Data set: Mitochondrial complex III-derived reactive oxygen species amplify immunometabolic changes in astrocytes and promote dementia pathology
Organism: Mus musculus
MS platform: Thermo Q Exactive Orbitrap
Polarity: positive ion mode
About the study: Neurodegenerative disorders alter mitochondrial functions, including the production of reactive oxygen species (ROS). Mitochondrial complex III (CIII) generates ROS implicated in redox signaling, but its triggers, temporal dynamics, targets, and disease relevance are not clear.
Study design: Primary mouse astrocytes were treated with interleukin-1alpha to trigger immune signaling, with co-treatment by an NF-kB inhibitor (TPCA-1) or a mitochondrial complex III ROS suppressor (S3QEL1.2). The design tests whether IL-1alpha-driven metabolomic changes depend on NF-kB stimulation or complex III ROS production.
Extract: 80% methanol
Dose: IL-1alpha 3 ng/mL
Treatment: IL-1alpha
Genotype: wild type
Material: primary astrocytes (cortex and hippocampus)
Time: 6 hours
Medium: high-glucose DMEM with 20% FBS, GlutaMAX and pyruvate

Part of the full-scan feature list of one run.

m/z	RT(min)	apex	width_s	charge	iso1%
412.069	6.65	8.6e4	15	-	-
370.109	6.65	6.9e4	17	-	-
91.053	6.65	4.9e4	6	-	-
414.099	6.65	4.8e4	15	-	-
286.089	6.65	4.5e4	14	-	-
226.023	6.65	4.1e4	12	-	-
84.057	6.65	3.9e4	15	-	-
403.077	6.65	3.7e4	6	-	-
292.052	6.65	3.7e4	10	-	-
105.042	6.67	4.1e5	203	1	5
171.112	6.67	3.5e5	149	-	-
149.059	6.67	3.4e5	6	-	-
120.076	6.67	1.5e5	7	-	-
457.118	6.67	1.3e5	16	1	37
504.264	6.67	7.2e4	12	-	-
158.081	6.67	6.1e4	17	-	-
397.110	6.67	4.8e4	11	-	-
513.104	6.67	4.8e4	14	1	53
393.062	6.67	4.7e4	15	-	-
140.107	6.67	4.4e4	11	-	-
546.174	6.67	4.3e4	9	-	-
72.068	6.67	4.2e4	115	-	-
104.070	6.69	3.8e5	64	-	-
121.078	6.69	8.9e4	12	-	-
435.673	6.69	8.5e4	9	-	-
77.038	6.69	7.5e4	11	-	-
871.339	6.69	7.4e4	5	-	-
353.133	6.69	6.5e4	10	-	-
473.092	6.69	6.0e4	12	-	-
158.165	6.69	5.6e4	152	-	-
82.997	6.69	5.6e4	69	-	-
451.110	6.69	5.3e4	11	-	-
391.083	6.69	4.5e4	14	-	-
288.119	6.69	4.2e4	16	-	-
394.160	6.71	4.3e5	12	1	32
210.050	6.71	4.1e5	16	1	8
540.195	6.71	3.9e5	11	1	34
416.142	6.71	3.3e5	12	1	28
234.076	6.71	3.1e5	24	1	9
175.118	6.71	2.4e5	28	1	7
270.058	6.71	2.3e5	18	1	21
250.050	6.71	1.9e5	17	-	-
562.176	6.71	1.5e5	10	1	42
540.685	6.71	1.4e5	7	1	50
436.174	6.71	8.0e4	6	-	-
148.075	6.71	7.9e4	15	-	-
375.115	6.71	7.4e4	12	-	-
622.185	6.71	6.9e4	11	1	53
183.113	6.71	6.7e4	12	-	-
156.076	6.71	6.3e4	31	-	-
119.073	6.71	6.0e4	11	-	-
161.107	6.71	5.7e4	11	-	-
416.078	6.71	5.4e4	17	-	-
618.213	6.71	5.2e4	7	-	-
229.227	6.71	4.9e4	419	-	-
473.124	6.71	4.7e4	12	-	-
121.065	6.71	4.2e4	9	-	-
251.076	6.71	4.1e4	6	-	-
519.106	6.71	4.1e4	12	-	-
620.192	6.71	4.0e4	10	-	-
517.127	6.71	3.9e4	11	-	-
248.076	6.73	3.7e5	15	1	15
131.049	6.73	3.3e5	13	1	9
167.083	6.73	3.3e5	12	-	-
727.242	6.73	1.6e5	9	1	59
311.135	6.73	1.2e5	14	1	26
530.198	6.73	8.9e4	9	2	44
529.197	6.73	8.7e4	9	2	87
308.097	6.73	7.8e4	12	-	-
328.098	6.73	7.8e4	15	-	-
313.082	6.73	7.8e4	16	-	-
870.338	6.73	7.5e4	6	-	-
150.063	6.73	4.6e4	12	-	-
327.058	6.73	4.3e4	17	-	-
84.057	6.73	3.7e4	6	-	-
76.076	6.75	3.3e5	13	-	-
312.087	6.75	1.1e5	15	-	-
270.108	6.75	1.0e5	15	-	-
120.077	6.75	9.5e4	9	-	-
266.087	6.75	7.8e4	13	-	-
471.145	6.75	6.6e4	12	-	-
372.088	6.75	4.2e4	12	-	-
95.060	6.77	4.2e5	133	-	-
245.149	6.77	1.0e5	16	-	-
270.147	6.77	9.3e4	26	-	-
435.136	6.77	9.0e4	13	-	-
165.043	6.77	7.9e4	28	-	-
589.459	6.77	6.6e4	22	-	-
339.079	6.77	5.9e4	10	-	-
120.075	6.77	5.3e4	13	-	-
317.097	6.77	5.1e4	7	-	-
389.103	6.77	3.8e4	10	-	-
146.980	6.81	2.7e5	21	-	-
148.097	6.81	2.0e5	16	-	-
205.119	6.81	9.2e4	10	-	-
152.070	6.81	7.7e4	37	-	-
528.192	6.81	5.5e4	6	-	-
215.138	6.81	4.4e4	16	-	-
132.095	6.83	2.2e5	17	-	-
484.228	6.83	1.9e5	10	1	46
133.099	6.83	1.4e5	5	-	-
506.211	6.83	1.4e5	7	1	35
153.090	6.83	9.1e4	29	-	-
132.987	6.83	6.2e4	11	-	-
423.134	6.83	5.1e4	11	-	-
437.161	6.83	5.0e4	5	-	-
203.183	6.83	4.0e4	10	-	-
172.096	6.83	3.6e4	38	-	-
169.133	6.83	3.6e4	216	-	-
379.170	6.85	2.8e5	11	1	26
118.122	6.85	2.8e5	17	-	-
382.158	6.85	1.8e5	10	1	23
234.022	6.85	1.4e5	13	-	-
117.113	6.85	1.4e5	28	-	-
164.070	6.85	7.5e4	16	-	-
85.028	6.85	7.5e4	6	-	-
293.046	6.85	7.4e4	12	-	-
251.036	6.85	5.2e4	15	-	-
371.206	6.85	4.5e4	7	-	-
360.176	6.87	2.1e5	11	1	32
193.045	6.87	8.0e4	12	-	-
494.207	6.87	7.6e4	8	1	23
107.089	6.87	6.6e4	16	-	-
401.152	6.87	6.4e4	9	-	-
237.196	6.87	5.7e4	28	-	-
472.716	6.87	5.1e4	5	-	-
346.072	6.87	5.0e4	7	-	-
450.244	6.89	3.6e5	10	1	32
472.226	6.89	1.4e5	11	1	39
160.097	6.89	9.0e4	16	-	-
554.216	6.89	5.6e4	7	-	-
169.096	6.89	5.5e4	21	-	-
111.079	6.89	4.4e4	116	-	-
734.402	6.89	4.2e4	7	-	-
550.244	6.89	3.7e4	8	-	-
147.112	6.91	1.4e5	28	-	-
305.095	6.91	1.1e5	12	-	-
444.236	6.91	9.3e4	8	-	-
87.093	6.91	7.8e4	5	-	-
132.087	6.91	7.1e4	13	-	-
132.117	6.91	7.0e4	11	-	-
518.239	6.91	6.5e4	11	-	-
625.289	6.91	6.5e4	8	-	-
258.093	6.91	5.0e4	12	-	-
238.071	6.91	4.6e4	23	-	-
132.084	6.91	3.9e4	10	-	-
226.104	6.93	2.7e5	13	1	7
85.028	6.93	1.3e5	8	-	-
455.722	6.93	9.0e4	7	2	65
399.202	6.93	7.6e4	7	-	-
405.124	6.93	6.4e4	10	-	-
735.404	6.93	5.3e4	7	-	-
404.180	6.93	4.7e4	10	-	-
629.344	6.93	4.5e4	6	-	-
405.156	6.93	4.3e4	10	-	-
205.120	6.95	1.8e5	13	-	-
277.150	6.95	1.7e5	16	-	-
274.113	6.95	1.7e5	37	-	-
145.049	6.95	1.2e5	15	-	-
438.228	6.95	1.0e5	8	-	-
194.084	6.95	9.0e4	27	-	-
455.222	6.95	8.8e4	7	-	-
383.210	6.95	8.0e4	6	-	-
191.048	6.95	7.4e4	11	-	-
514.767	6.95	5.8e4	7	2	86
361.697	6.95	5.1e4	8	-	-
237.075	6.95	4.4e4	7	-	-
75.031	6.95	4.4e4	10	-	-
367.704	6.95	3.9e4	8	2	57
348.173	6.97	4.0e5	12	1	23
591.305	6.97	1.8e5	8	1	53
460.223	6.97	1.7e5	11	1	39
204.136	6.97	1.6e5	13	-	-
382.210	6.97	1.5e5	7	2	56
438.729	6.97	1.5e5	8	2	86
520.232	6.97	1.4e5	11	1	45
516.260	6.97	1.3e5	10	1	46
427.244	6.97	1.3e5	10	-	-
279.098	6.97	1.2e5	39	-	-
427.745	6.97	1.2e5	8	2	76
700.417	6.97	1.2e5	7	1	54
202.118	6.97	1.2e5	17	-	-
350.712	6.97	1.1e5	10	-	-
351.214	6.97	9.4e4	6	-	-
204.106	6.97	8.1e4	16	-	-
305.679	6.97	7.9e4	7	-	-
213.098	6.97	7.8e4	30	-	-
444.737	6.97	7.2e4	8	2	77
285.165	6.97	7.2e4	11	-	-
569.323	6.97	6.0e4	10	-	-
307.147	6.97	4.8e4	10	-	-
474.250	6.97	4.2e4	11	-	-
134.027	6.99	3.6e5	12	-	-
438.242	6.99	3.3e5	11	1	32
176.065	6.99	2.7e5	15	-	-
367.168	6.99	1.9e5	13	-	-
118.081	6.99	1.8e5	8	-	-
427.176	6.99	8.9e4	12	-	-
498.250	6.99	8.1e4	10	-	-
86.099	6.99	6.4e4	7	-	-
786.598	6.99	6.0e4	8	-	-
216.089	6.99	5.7e4	11	-	-
337.176	6.99	5.6e4	11	-	-
591.806	6.99	5.2e4	7	-	-
426.192	6.99	4.1e4	13	-	-
104.070	7.01	4.4e5	29	-	-
132.110	7.01	2.2e5	11	-	-
132.113	7.01	9.4e4	15	-	-
196.004	7.01	8.6e4	17	-	-
172.116	7.01	5.2e4	5	-	-
383.142	7.01	4.4e4	15	-	-
132.122	7.01	3.9e4	10	-	-
362.197	7.01	3.8e4	6	-	-
118.081	7.03	3.4e5	10	-	-
165.045	7.03	1.4e5	7	-	-
232.102	7.03	8.0e4	15	-	-
448.174	7.03	5.3e4	8	-	-
378.135	7.03	5.1e4	22	-	-
338.122	7.03	4.7e4	8	-	-
130.097	7.03	4.4e4	9	-	-
184.073	7.03	3.8e4	18	-	-
118.077	7.05	1.1e5	11	-	-
321.201	7.05	8.1e4	7	-	-
189.073	7.05	5.6e4	6	-	-
199.001	7.07	1.6e5	104	-	-
197.000	7.07	1.3e5	7	-	-
294.114	7.07	1.2e5	32	-	-
223.165	7.07	1.1e5	12	-	-
337.126	7.07	5.7e4	16	-	-
336.075	7.07	5.2e4	37	-	-
192.101	7.07	4.8e4	12	-	-
337.108	7.07	3.8e4	13	-	-
334.050	7.07	3.6e4	18	-	-
437.110	7.07	3.6e4	6	-	-
373.181	7.09	2.3e5	16	1	24
479.120	7.09	7.0e4	32	-	-
82.997	7.09	6.8e4	30	-	-
206.067	7.09	5.5e4	13	-	-
380.082	7.09	5.2e4	13	-	-
460.238	7.09	4.4e4	7	-	-
156.042	7.12	2.2e5	12	-	-
177.136	7.12	1.0e5	11	-	-
249.081	7.12	4.2e4	6	-	-
269.010	7.12	3.7e4	11	-	-
283.113	7.14	2.1e5	10	1	16
209.092	7.14	1.8e5	17	-	-
202.107	7.14	1.7e5	15	-	-
235.165	7.14	1.4e5	10	-	-
395.163	7.14	1.1e5	17	1	32
241.103	7.14	9.4e4	15	-	-
225.020	7.14	8.7e4	11	-	-
324.089	7.14	8.7e4	11	-	-
306.028	7.14	7.7e4	13	-	-
199.041	7.14	6.7e4	11	-	-
460.088	7.14	6.1e4	13	-	-
457.151	7.14	4.8e4	10	-	-
432.007	7.14	3.6e4	6	-	-
247.003	7.16	1.7e5	15	-	-
225.038	7.16	8.1e4	12	-	-
264.081	7.16	7.3e4	12	-	-
329.005	7.16	6.8e4	10	-	-
350.017	7.16	5.4e4	7	-	-
209.051	7.16	5.0e4	12	-	-
302.108	7.16	4.7e4	7	-	-
455.171	7.16	4.0e4	13	-	-
318.077	7.18	2.1e5	32	-	-
313.000	7.18	6.2e4	15	-	-
338.104	7.18	4.6e4	22	-	-
320.074	7.18	4.1e4	30	-	-
531.161	7.18	3.9e4	25	-	-
378.085	7.20	1.7e5	32	1	30
382.094	7.20	9.1e4	29	-	-
119.092	7.20	7.3e4	12	-	-
332.096	7.20	6.7e4	15	-	-
267.030	7.20	5.9e4	12	-	-
184.096	7.20	5.1e4	12	-	-
400.079	7.20	4.5e4	10	-	-
139.086	7.20	4.5e4	22	-	-
480.122	7.20	3.9e4	13	-	-
295.116	7.20	3.7e4	21	-	-
137.045	7.22	4.3e5	21	1	8
269.087	7.22	1.5e5	17	-	-
258.073	7.22	5.2e4	15	-	-
278.170	7.22	4.3e4	12	-	-
98.060	7.22	3.9e4	12	-	-
112.087	7.24	3.4e5	5	-	-
137.082	7.24	2.7e5	5	-	-
151.097	7.24	2.0e5	5	-	-
140.082	7.24	2.0e5	5	-	-
122.071	7.24	1.7e5	5	-	-
178.108	7.24	1.3e5	5	-	-
139.098	7.24	1.1e5	10	-	-
125.082	7.24	1.1e5	5	-	-
207.124	7.24	9.3e4	5	-	-
126.066	7.24	9.3e4	30	-	-
152.081	7.24	8.3e4	11	-	-
196.119	7.24	8.0e4	7	-	-
102.066	7.24	7.2e4	10	-	-
327.140	7.24	7.0e4	30	-	-
127.086	7.24	6.6e4	17	-	-
145.097	7.24	6.0e4	11	-	-
355.119	7.24	4.8e4	17	-	-
383.095	7.24	4.0e4	12	-	-
146.092	7.24	3.9e4	9	-	-
84.057	7.24	3.8e4	10	-	-
221.115	7.24	3.7e4	9	-	-
291.069	7.26	4.1e5	16	1	13
307.043	7.26	1.5e5	17	-	-
357.098	7.26	6.6e4	31	-	-
407.148	7.26	4.6e4	16	-	-
273.129	7.26	4.0e4	20	-	-
348.173	7.28	3.4e5	13	1	25
214.092	7.28	2.8e5	17	-	-
236.124	7.28	1.8e5	16	-	-
336.124	7.28	1.5e5	38	-	-
427.176	7.28	8.7e4	11	-	-
361.696	7.28	6.6e4	12	-	-
337.176	7.28	6.0e4	10	-	-
517.263	7.28	5.6e4	9	-	-
426.192	7.28	5.4e4	11	-	-
518.239	7.28	4.8e4	11	-	-
580.240	7.28	4.6e4	16	1	37
296.095	7.28	4.1e4	22	-	-
307.146	7.28	3.9e4	10	-	-
438.242	7.30	3.3e5	11	1	30
236.074	7.30	2.7e5	39	-	-
367.168	7.30	2.0e5	12	1	27
520.232	7.30	1.9e5	9	1	34
176.065	7.30	1.9e5	16	-	-
234.076	7.30	1.8e5	15	-	-
460.223	7.30	1.7e5	11	1	24
132.111	7.30	1.6e5	12	-	-
591.305	7.30	1.5e5	10	-	-
138.066	7.30	1.5e5	12	-	-
438.228	7.30	1.4e5	9	-	-
174.131	7.30	1.3e5	11	-	-
700.417	7.30	1.3e5	9	1	59
180.076	7.30	1.3e5	10	-	-
382.210	7.30	1.2e5	11	2	60
403.177	7.30	1.0e5	20	2	43
449.158	7.30	9.5e4	18	-	-
380.114	7.30	8.8e4	39	-	-
516.260	7.30	8.3e4	12	-	-
498.250	7.30	7.8e4	12	-	-
285.165	7.30	6.7e4	10	-	-
448.174	7.30	6.2e4	15	1	48
220.069	7.30	6.0e4	11	-	-
782.407	7.30	5.6e4	6	1	51
602.234	7.30	5.0e4	11	-	-
804.388	7.30	4.7e4	9	-	-
474.250	7.30	4.4e4	7	-	-
629.344	7.30	4.2e4	7	-	-
381.116	7.30	4.1e4	33	-	-
174.123	7.32	2.0e5	14	-	-
427.244	7.32	1.6e5	6	2	78
438.729	7.32	1.5e5	7	-	-
439.229	7.32	1.4e5	9	2	60
592.306	7.32	1.0e5	7	-	-
350.712	7.32	8.7e4	7	2	65
232.102	7.32	7.6e4	17	-	-
569.323	7.32	6.0e4	12	-	-
673.307	7.32	4.7e4	9	-	-
199.084	7.32	4.6e4	9	-	-
115.075	7.32	4.4e4	16	-	-
405.156	7.32	4.4e4	12	-	-
132.108	7.34	3.1e5	15	1	15
389.150	7.34	1.6e5	18	1	22
250.050	7.34	8.7e4	12	-	-
383.210	7.34	7.9e4	9	2	44
383.142	7.34	7.8e4	10	-	-
153.090	7.34	7.1e4	75	-	-
80.049	7.34	6.2e4	36	-	-
87.093	7.34	5.3e4	12	-	-
550.193	7.34	4.4e4	21	-	-
500.247	7.34	4.1e4	5	-	-
428.744	7.34	3.8e4	7	-	-
347.183	7.36	1.1e5	13	-	-
451.138	7.36	7.4e4	32	-	-
156.076	7.36	6.8e4	16	-	-
429.156	7.36	5.4e4	15	-	-
178.053	7.36	4.3e4	9	-	-
319.079	7.38	4.3e4	21	-	-
142.086	7.38	3.7e4	70	-	-
84.081	7.40	1.5e5	407	-	-
407.223	7.40	1.4e5	10	1	37
130.050	7.40	9.2e4	19	-	-
489.213	7.40	6.3e4	9	1	38
317.155	7.40	5.6e4	14	-	-
276.128	7.40	4.5e4	11	-	-
450.159	7.40	4.4e4	18	-	-
72.068	7.40	4.2e4	6	-	-
491.192	7.42	4.7e4	9	-	-
376.129	7.42	3.9e4	10	-	-
171.076	7.44	4.3e5	12	1	9
160.108	7.44	9.6e4	13	-	-
168.063	7.44	8.7e4	10	-	-
358.131	7.44	5.3e4	11	-	-
96.064	7.44	4.2e4	12	-	-
146.081	7.46	2.9e5	13	1	7
86.060	7.46	1.5e5	22	-	-
